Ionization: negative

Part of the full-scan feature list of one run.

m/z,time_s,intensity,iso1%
501.921,43,2.7e2,-
728.876,43,9.0e1,-
745.854,43,8.0e1,-
426.914,43,5.9e1,-
973.796,43,4.1e1,-
761.839,43,3.8e1,-
272.956,43,8.3e2,31
500.916,43,4.2e2,-
288.935,43,3.3e2,-
502.917,43,3.0e2,-
386.938,43,2.7e2,-
402.912,43,2.5e2,38
516.894,43,2.4e2,-
174.955,43,2.0e2,-
630.874,43,1.5e2,60
518.895,43,1.5e2,-
616.896,43,1.5e2,-
388.939,43,1.3e2,-
387.939,43,1.2e2,-
744.852,43,8.4e1,-
746.854,43,8.3e1,-
633.865,43,7.4e1,-
275.959,43,7.4e1,-
618.888,43,6.5e1,-
115.989,43,6.3e1,-
304.914,43,6.0e1,-
762.826,43,5.0e1,-
859.830,43,4.9e1,-
276.951,43,4.4e1,-
647.852,43,3.7e1,-
114.987,44,3.4e2,-
130.976,44,7.7e1,-
116.986,44,6.5e1,-
520.889,44,3.9e1,-
158.975,46,7.5e2,20
245.063,46,1.3e2,-
242.937,46,7.3e2,22
410.860,46,4.7e2,-
215.045,46,1.1e2,-
145.930,46,5.5e1,-
296.879,47,1.4e3,-
380.841,47,1.1e3,-
464.802,47,9.6e2,-
632.723,47,7.1e2,-
800.646,47,6.9e2,-
716.685,47,6.2e2,-
884.607,47,4.5e2,-
550.761,47,4.4e2,-
212.921,47,4.3e2,-
718.684,47,4.3e2,-
382.843,47,3.9e2,-
968.568,47,3.6e2,-
298.880,47,3.5e2,-
466.804,47,3.3e2,-
1476.337,47,1.1e2,-
129.963,47,8.2e1,-
974.526,47,4.0e2,-
1058.493,47,3.3e2,-
112.986,47,1.4e2,-
808.602,48,6.9e2,-
470.759,48,6.6e2,-
722.642,48,5.6e2,-
554.719,48,5.0e2,-
892.561,48,5.0e2,-
724.639,48,3.9e2,-
472.758,48,2.8e2,-
1064.449,48,2.5e2,-
556.720,48,2.4e2,-
130.958,48,2.3e2,-
1070.417,48,2.0e2,-
128.957,48,2.5e3,-
644.641,48,5.3e2,-
728.602,48,5.0e2,-
814.563,48,3.8e2,-
1612.200,48,4.9e1,-
257.065,49,2.6e2,-
131.082,49,1.8e2,-
173.103,49,6.9e2,-
104.034,49,5.6e2,-
131.044,50,9.0e2,-
132.029,50,1.3e3,-
145.058,50,1.2e3,-
108.902,50,3.7e2,-
127.049,50,2.5e2,-
113.035,50,1.1e2,-
678.630,50,9.3e1,-
504.758,51,2.2e2,-
333.060,51,2.0e2,-
640.690,51,1.5e2,-
128.034,51,1.3e2,-
350.820,51,9.3e1,-
466.808,51,6.7e1,-
162.938,51,9.1e2,-
197.916,51,3.1e2,-
368.829,51,2.0e2,-
195.051,51,1.4e2,-
469.781,51,1.3e2,-
486.752,51,6.5e1,-
102.056,52,7.4e1,-
165.040,53,8.1e1,-
107.994,53,5.0e1,-
353.090,53,1.5e2,-
603.001,53,1.5e2,-
738.928,53,7.6e1,-
135.028,54,6.2e1,-
565.044,55,5.9e2,18
316.740,55,1.7e2,-
126.906,55,7.5e1,-
261.073,55,1.1e2,-
318.740,55,7.2e1,-
262.057,56,4.3e2,-
232.892,56,3.1e2,-
606.073,56,2.1e2,-
397.981,56,1.7e2,-
158.045,56,9.7e1,-
267.073,56,9.6e1,-
202.037,56,6.1e1,-
439.073,56,2.9e3,-
404.101,56,7.2e2,-
377.083,56,6.5e2,-
1161.258,56,4.5e2,41
575.003,56,3.5e2,-
819.146,56,3.3e2,35
917.117,56,2.8e2,33
737.061,56,1.3e2,-
259.020,56,6.1e1,-
1298.193,56,5.7e1,-
649.175,56,5.7e1,-
422.017,57,2.0e3,-
438.033,57,1.8e3,-
778.149,57,1.8e3,31
437.043,57,1.6e3,-
341.103,57,1.1e3,-
781.190,57,9.0e2,29
390.051,57,4.1e2,-
423.029,57,3.7e2,-
873.086,57,3.4e2,42
175.024,57,2.6e2,-
209.066,57,2.3e2,-
897.029,57,2.2e2,-
441.079,57,2.2e2,-
601.131,57,2.1e2,21
342.112,57,1.9e2,-
194.931,57,1.8e2,-
604.173,57,1.8e2,-
337.072,57,1.7e2,-
1004.211,57,1.7e2,-
179.055,57,1.6e2,-
916.077,57,1.4e2,-
940.208,57,1.4e2,-
1259.227,57,1.2e2,-
859.066,57,1.2e2,-
538.992,57,8.0e1,-
189.004,57,7.4e1,-
1102.185,57,6.9e1,-
323.027,57,6.5e1,-
911.037,57,7.9e2,-
571.963,57,7.1e2,19
424.020,57,3.9e2,-
913.041,57,3.4e2,-
372.041,57,2.3e2,15
557.949,57,1.2e2,-
899.020,57,1.1e2,-
1050.004,57,8.2e1,-
491.990,57,6.7e1,-
306.076,57,4.9e1,-
1052.013,57,3.7e1,-
115.003,58,1.3e2,-
1046.967,58,8.4e1,-
575.988,58,4.9e1,-
920.096,58,4.9e1,-
707.892,58,1.5e2,28
133.013,59,1.8e2,-
612.951,59,5.4e1,-
710.926,59,7.1e1,-
232.886,60,1.9e2,-
535.034,61,5.8e1,-
700.968,61,3.8e1,-
286.800,62,4.5e1,-
603.004,62,5.7e1,-
142.998,65,4.0e1,-
137.009,71,4.5e1,-
359.996,73,6.8e1,-
358.987,74,7.9e1,-
272.090,74,7.3e1,-
175.024,74,7.1e1,-
358.993,76,7.3e1,-
424.024,79,2.9e2,15
423.028,79,2.7e2,-
358.027,79,5.2e1,-
643.170,79,5.9e1,-
297.120,79,4.2e1,-
346.048,80,4.4e1,-
254.078,80,4.6e1,-
390.053,81,2.7e2,18
337.078,82,1.4e2,-
457.961,85,4.2e1,-
705.027,85,4.7e1,-
344.033,86,1.9e2,-
404.040,86,4.2e1,-
